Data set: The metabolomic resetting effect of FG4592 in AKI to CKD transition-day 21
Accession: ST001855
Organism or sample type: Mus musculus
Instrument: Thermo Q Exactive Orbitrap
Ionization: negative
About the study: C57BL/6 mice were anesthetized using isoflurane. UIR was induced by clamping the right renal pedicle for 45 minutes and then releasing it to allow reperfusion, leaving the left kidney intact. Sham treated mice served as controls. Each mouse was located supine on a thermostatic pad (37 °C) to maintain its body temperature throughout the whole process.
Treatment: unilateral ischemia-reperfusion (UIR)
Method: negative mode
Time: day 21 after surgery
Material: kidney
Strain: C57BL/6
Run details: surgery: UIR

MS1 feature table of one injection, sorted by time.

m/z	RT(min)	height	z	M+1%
188.092	10.26	2.4e4	-	-
94.028	10.26	2.3e4	-	-
137.023	10.27	3.0e5	-	-
288.044	10.27	2.1e5	1	15
183.102	10.27	5.2e4	-	-
125.898	10.27	4.5e4	-	-
267.116	10.27	3.6e4	-	-
252.161	10.27	2.4e4	-	-
325.018	10.29	4.7e5	1	15
151.039	10.29	2.1e5	-	-
324.021	10.29	1.8e5	-	-
428.018	10.29	6.7e4	-	-
404.981	10.29	3.4e4	-	-
303.083	10.29	2.6e4	-	-
289.042	10.30	1.5e5	-	-
386.970	10.30	1.5e5	1	24
369.967	10.30	3.9e4	-	-
599.254	10.30	3.2e4	-	-
135.893	10.31	3.4e5	-	-
126.904	10.31	1.8e5	-	-
187.060	10.31	3.0e4	-	-
123.055	10.31	2.4e4	-	-
174.022	10.32	2.7e4	-	-
498.290	10.33	1.3e5	1	33
197.118	10.33	2.9e4	-	-
104.952	10.33	2.9e4	-	-
281.143	10.34	5.2e4	-	-
393.156	10.34	4.6e4	-	-
368.093	10.34	3.0e4	-	-
295.104	10.34	2.8e4	-	-
135.893	10.34	3.5e5	-	-
117.018	10.34	2.7e5	-	-
143.914	10.34	1.4e5	-	-
88.002	10.35	5.1e4	-	-
145.061	10.35	2.8e4	-	-
134.046	10.36	5.7e5	-	-
184.097	10.36	2.4e4	-	-
87.007	10.36	3.8e5	-	-
301.120	10.36	5.5e4	-	-
179.034	10.36	3.8e4	-	-
252.073	10.36	4.4e4	-	-
141.054	10.36	2.5e4	-	-
125.899	10.37	3.9e4	-	-
337.089	10.38	3.5e4	-	-
135.893	10.40	3.3e5	-	-
137.023	10.40	3.0e5	-	-
514.285	10.40	2.7e5	1	27
278.982	10.40	2.5e4	-	-
217.029	10.40	2.3e4	-	-
315.161	10.41	5.7e4	-	-
377.086	10.41	2.5e4	-	-
213.113	10.41	4.6e4	-	-
255.160	10.42	2.6e4	-	-
247.098	10.42	2.4e4	-	-
187.108	10.42	2.4e4	-	-
213.879	10.42	2.3e4	-	-
223.028	10.43	2.0e5	-	-
241.039	10.43	8.1e4	-	-
152.028	10.43	2.6e4	-	-
125.899	10.44	4.4e4	-	-
125.034	10.45	2.6e5	-	-
201.149	10.45	1.0e5	-	-
264.124	10.45	5.0e4	-	-
192.928	10.46	2.5e4	-	-
273.044	10.46	5.2e4	-	-
333.207	10.46	3.0e4	-	-
366.138	10.47	5.9e4	-	-
288.953	10.47	2.7e4	-	-
251.111	10.47	2.7e4	-	-
343.995	10.48	3.0e4	-	-
257.176	10.48	2.8e4	-	-
151.025	10.49	3.4e5	-	-
125.898	10.49	4.3e4	-	-
293.176	10.49	3.1e4	-	-
113.987	10.49	2.6e4	-	-
100.039	10.49	2.5e4	-	-
242.052	10.49	2.4e4	-	-
145.049	10.50	1.3e5	-	-
255.067	10.50	1.3e5	-	-
211.133	10.50	3.2e4	-	-
464.127	10.50	2.5e4	-	-
125.034	10.51	2.5e5	-	-
156.029	10.51	3.7e4	-	-
87.007	10.52	3.7e5	-	-
283.061	10.52	7.4e4	-	-
285.135	10.52	3.4e4	-	-
118.014	10.52	2.5e4	-	-
313.931	10.52	2.4e4	-	-
280.983	10.52	7.0e4	-	-
344.979	10.52	6.6e4	-	-
251.096	10.52	4.4e4	-	-
330.237	10.52	3.7e4	-	-
136.014	10.53	2.7e4	-	-
222.077	10.53	2.5e4	-	-
286.912	10.54	2.4e4	-	-
136.998	10.55	3.6e5	-	-
403.189	10.55	8.4e4	-	-
309.171	10.55	3.0e4	-	-
194.066	10.55	2.5e4	-	-
157.013	10.56	2.9e4	-	-
274.881	10.56	2.9e4	-	-
139.039	10.56	2.5e4	-	-
213.087	10.56	2.4e4	-	-
117.018	10.57	2.9e5	-	-
150.000	10.57	2.8e5	-	-
327.076	10.57	4.0e4	-	-
168.029	10.57	2.5e4	-	-
135.893	10.58	4.4e5	-	-
96.959	10.58	3.3e4	-	-
341.074	10.58	3.1e4	-	-
142.923	10.59	1.7e5	-	-
360.185	10.59	8.3e4	-	-
362.077	10.59	4.3e4	-	-
151.888	10.59	2.4e4	-	-
144.065	10.61	2.4e5	-	-
212.057	10.61	3.1e4	-	-
272.884	10.62	2.7e5	-	-
140.985	10.62	1.1e5	-	-
125.899	10.62	5.8e4	-	-
277.073	10.63	4.3e4	-	-
164.926	10.63	2.7e4	-	-
132.055	10.63	2.5e4	-	-
131.034	10.64	2.5e5	-	-
329.234	10.64	1.5e5	-	-
294.063	10.64	6.3e4	-	-
168.066	10.64	3.6e4	-	-
439.187	10.64	2.9e4	-	-
247.134	10.64	2.5e4	-	-
382.170	10.65	2.8e4	-	-
350.861	10.65	2.4e4	-	-
267.160	10.65	2.4e4	-	-
329.115	10.66	7.5e4	-	-
415.837	10.67	2.6e4	-	-
152.028	10.67	2.6e4	-	-
134.046	10.68	6.2e5	-	-
92.926	10.68	2.4e4	-	-
259.191	10.69	4.9e4	-	-
206.066	10.69	2.5e4	-	-
202.071	10.69	2.5e4	-	-
117.018	10.70	3.0e5	-	-
285.135	10.70	4.0e4	-	-
152.045	10.70	3.2e4	-	-
235.953	10.70	6.2e4	-	-
208.082	10.70	2.8e4	-	-
210.070	10.70	2.6e4	-	-
275.097	10.71	1.1e5	-	-
273.884	10.71	5.9e4	-	-
251.096	10.71	4.0e4	-	-
125.042	10.71	3.3e4	-	-
179.045	10.71	3.1e4	-	-
325.202	10.71	2.3e4	-	-
194.066	10.72	2.7e4	-	-
379.234	10.73	2.6e4	-	-
280.983	10.73	2.4e4	-	-
152.001	10.73	3.5e4	-	-
134.046	10.74	6.4e5	-	-
135.893	10.74	4.8e5	-	-
125.034	10.74	2.6e5	-	-
125.899	10.74	5.2e4	-	-
150.000	10.74	4.1e4	-	-
169.014	10.74	3.8e4	-	-
217.029	10.74	3.1e4	-	-
155.864	10.74	2.8e4	-	-
249.150	10.74	2.6e4	-	-
334.050	10.75	2.6e4	-	-
315.161	10.76	6.1e4	-	-
329.115	10.76	1.7e5	1	18
371.208	10.77	1.1e5	-	-
125.899	10.77	6.5e4	-	-
233.085	10.77	6.3e4	-	-
162.030	10.77	3.3e4	-	-
196.909	10.78	4.8e4	-	-
150.000	10.78	4.1e4	-	-
177.055	10.79	2.6e4	-	-
127.002	10.79	2.5e4	-	-
119.946	10.79	9.2e4	-	-
145.998	10.79	2.8e4	-	-
87.007	10.80	3.8e5	-	-
215.032	10.80	6.9e4	-	-
286.938	10.80	2.6e4	-	-
118.049	10.80	2.9e5	-	-
281.117	10.80	4.9e4	-	-
250.018	10.80	3.4e4	-	-
132.065	10.80	3.3e4	-	-
220.082	10.80	2.4e4	-	-
116.034	10.81	2.6e5	-	-
149.988	10.81	2.7e4	-	-
187.060	10.81	2.6e4	-	-
163.003	10.81	2.5e4	-	-
308.135	10.81	2.5e4	-	-
125.899	10.82	4.1e4	-	-
619.261	10.82	3.9e4	-	-
269.087	10.82	3.7e4	-	-
291.145	10.82	3.0e4	-	-
218.963	10.82	2.4e4	-	-
241.144	10.83	2.6e4	-	-
104.952	10.83	2.6e4	-	-
411.158	10.84	6.6e4	-	-
181.061	10.84	3.1e4	-	-
201.124	10.84	2.4e4	-	-
